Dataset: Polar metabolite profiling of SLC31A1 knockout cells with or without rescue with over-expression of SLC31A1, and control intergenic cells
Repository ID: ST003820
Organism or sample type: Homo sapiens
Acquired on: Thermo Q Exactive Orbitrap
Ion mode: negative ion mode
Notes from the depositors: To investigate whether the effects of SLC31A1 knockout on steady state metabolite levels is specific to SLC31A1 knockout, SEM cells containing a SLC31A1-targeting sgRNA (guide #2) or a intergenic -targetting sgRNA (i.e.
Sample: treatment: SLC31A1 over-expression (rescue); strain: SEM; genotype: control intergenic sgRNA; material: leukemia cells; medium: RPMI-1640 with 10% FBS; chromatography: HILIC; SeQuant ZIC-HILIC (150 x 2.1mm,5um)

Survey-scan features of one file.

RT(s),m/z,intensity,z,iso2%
300,87.996,9.2e6,-,-
300,261.973,7.9e6,1,-
300,395.180,4.4e6,-,-
300,214.987,3.9e6,-,-
302,155.000,4.8e7,-,-
302,110.991,3.9e7,-,-
302,394.751,4.2e6,-,-
303,275.972,5.9e6,-,-
303,156.996,4.8e6,-,-
305,215.995,6.8e6,-,-
308,110.991,3.8e7,-,-
308,139.989,2.2e7,-,-
308,153.992,9.8e6,-,-
308,395.995,4.5e6,-,-
310,87.885,2.9e7,-,-
310,154.003,5.5e6,-,-
310,307.004,4.9e6,-,-
311,87.883,1.9e7,-,-
311,394.931,1.3e7,-,-
311,232.986,3.9e6,-,-
314,153.993,9.2e6,-,-
314,394.923,6.4e6,-,-
314,257.959,4.3e6,-,-
316,110.991,3.7e7,-,-
316,791.014,6.5e6,-,-
316,87.995,5.5e6,-,-
316,306.971,4.6e6,-,-
316,88.105,3.6e6,-,-
317,396.960,3.4e8,-,-
317,276.988,3.2e7,-,-
317,394.938,3.2e7,-,-
317,395.000,1.2e7,-,-
317,395.174,4.5e6,-,-
321,398.967,7.7e6,-,-
321,795.935,5.5e6,-,-
321,321.985,5.0e6,-,-
321,139.985,3.8e6,-,-
321,153.989,3.7e6,-,-
322,394.965,4.3e9,-,-
322,793.938,6.5e7,-,-
324,394.987,1.6e7,-,-
324,790.998,6.7e6,-,-
324,394.758,4.7e6,-,-
325,154.996,4.7e6,-,-
325,395.015,3.8e6,-,-
327,790.938,9.2e8,1,23
327,397.963,5.9e7,-,-
327,87.885,3.4e7,-,-
327,394.944,3.3e7,-,-
327,138.020,2.6e7,-,-
327,794.935,2.3e7,-,-
327,87.996,1.0e7,-,-
327,98.743,7.6e6,-,-
327,262.989,7.1e6,-,-
327,306.971,4.8e6,-,-
328,395.007,5.1e6,-,-
329,395.968,7.1e8,-,-
329,308.990,1.1e7,1,-
329,395.173,4.7e6,-,-
329,153.988,4.3e6,-,-
329,394.750,4.1e6,-,-
333,110.991,4.2e7,1,-
333,106.996,9.2e6,-,-
333,201.992,4.6e6,-,-
333,123.994,4.5e6,-,-
333,353.974,3.8e6,-,-
337,94.981,1.1e7,-,-
337,319.003,4.4e6,1,-
337,335.017,4.3e6,-,-
338,228.012,6.5e7,1,4
338,272.002,2.8e7,-,-
338,130.087,2.1e7,-,-
338,198.014,1.2e7,1,-
338,137.104,6.9e6,-,-
338,199.022,5.7e6,-,-
338,416.947,4.9e6,-,-
340,269.039,4.5e7,-,-
341,181.992,4.2e6,-,-
344,270.043,6.4e6,-,-
348,758.966,4.8e7,1,19
349,89.024,4.4e7,-,-
349,245.015,1.7e7,1,-
349,138.020,9.5e6,-,-
352,275.013,1.5e8,-,-
352,363.997,2.3e7,1,-
352,246.023,5.0e6,-,-
354,217.020,5.6e6,-,-
356,362.993,1.4e8,-,-
356,89.024,4.2e7,-,-
356,276.017,1.8e7,1,5
357,277.009,6.4e6,1,-
358,316.040,6.6e6,1,-
360,153.997,1.2e8,-,-
360,229.986,2.4e7,1,7
360,259.977,2.0e7,-,-
360,137.104,8.3e6,-,-
362,130.087,2.7e7,-,-
363,726.994,3.7e7,1,-
370,728.994,4.8e6,-,-
376,89.024,4.2e7,1,-
387,187.042,1.8e7,1,-
387,186.045,4.4e6,-,-
392,89.025,2.7e7,-,-
392,138.020,4.6e6,-,-
394,426.937,4.4e6,-,-
408,138.020,4.2e6,-,-
422,364.991,5.9e8,1,8
422,128.035,1.6e8,1,1
422,146.046,1.9e7,1,-
422,165.997,1.2e7,1,5
422,730.990,5.1e6,1,19
422,120.999,4.5e6,-,-
424,321.001,1.7e7,1,10
424,147.030,5.5e6,-,-
424,141.031,4.8e6,-,-
424,191.020,4.7e6,-,-
424,193.035,4.3e6,-,-
424,138.020,3.8e6,-,-
425,593.960,9.7e6,1,11
426,274.000,1.9e7,1,9
426,230.010,6.9e6,1,8
426,123.999,5.3e6,1,-
426,161.009,4.5e6,-,-
427,257.981,9.8e7,1,10
427,153.997,7.2e7,1,-
427,75.009,4.3e7,1,-
427,138.986,1.2e7,-,-
427,152.989,1.2e7,1,-
427,169.992,9.5e6,-,-
427,229.986,9.3e6,1,-
427,350.975,8.2e6,1,5
427,397.964,7.6e6,1,-
427,362.993,7.1e6,1,-
427,275.013,6.0e6,1,-
427,307.989,6.0e6,-,-
429,159.011,5.0e7,1,1
429,158.014,1.3e7,1,18
429,94.981,8.2e6,-,-
429,122.086,6.2e6,-,-
430,75.009,6.0e7,1,1
430,99.009,3.1e7,-,-
430,245.011,1.5e7,1,2
430,116.072,1.0e7,-,-
433,331.012,4.2e7,1,-
433,323.026,7.8e6,1,3
434,161.009,6.7e7,1,1
434,330.015,1.1e7,-,-
435,305.032,4.4e6,1,-
437,126.905,5.8e6,-,-
442,289.029,9.8e6,-,-
442,152.996,4.2e6,-,-
443,333.019,1.9e7,1,2
443,171.041,1.0e7,1,-
443,242.028,4.7e6,1,5
445,114.056,3.6e7,1,-
446,790.938,1.6e7,1,23
446,331.012,1.3e7,1,-
446,258.985,4.4e6,-,-
446,275.013,4.2e6,1,2
446,362.993,4.0e6,1,-
456,105.019,4.7e7,-,-
457,180.067,8.7e6,1,-
459,190.094,6.2e6,-,-
461,153.997,4.0e7,-,-
461,257.982,2.3e7,1,17
461,106.023,6.9e6,-,-
461,331.011,5.8e6,-,-
461,275.022,4.0e6,1,-
461,275.013,3.7e6,1,3
462,219.032,2.4e8,1,-
462,218.035,5.9e7,-,-
462,253.002,4.0e6,-,-
464,105.019,2.0e8,-,-
464,114.056,4.7e6,-,-
465,208.993,3.9e6,-,-
477,190.036,4.4e6,-,-
478,790.938,1.3e7,1,23
480,130.015,4.7e6,-,-
481,249.042,4.5e6,1,2
481,625.950,4.9e6,-,-
486,135.030,1.5e7,-,-
486,133.014,1.3e7,-,-
486,128.035,5.6e6,-,-
488,94.981,2.7e7,-,-
488,257.982,1.4e7,-,-
488,458.903,4.2e6,-,-
491,163.025,1.8e7,-,-
500,305.032,6.1e6,-,-
502,373.070,5.9e6,1,2
504,201.052,2.8e7,1,2
504,133.014,2.5e7,-,-
504,345.075,5.8e6,1,3
505,245.043,1.3e7,1,2
509,339.074,1.1e7,1,2
510,165.040,1.3e8,1,1
512,96.970,1.1e7,-,-
512,316.991,3.8e6,1,-
513,135.030,5.5e8,1,1
513,75.009,4.3e6,-,-
516,279.053,5.7e8,1,2
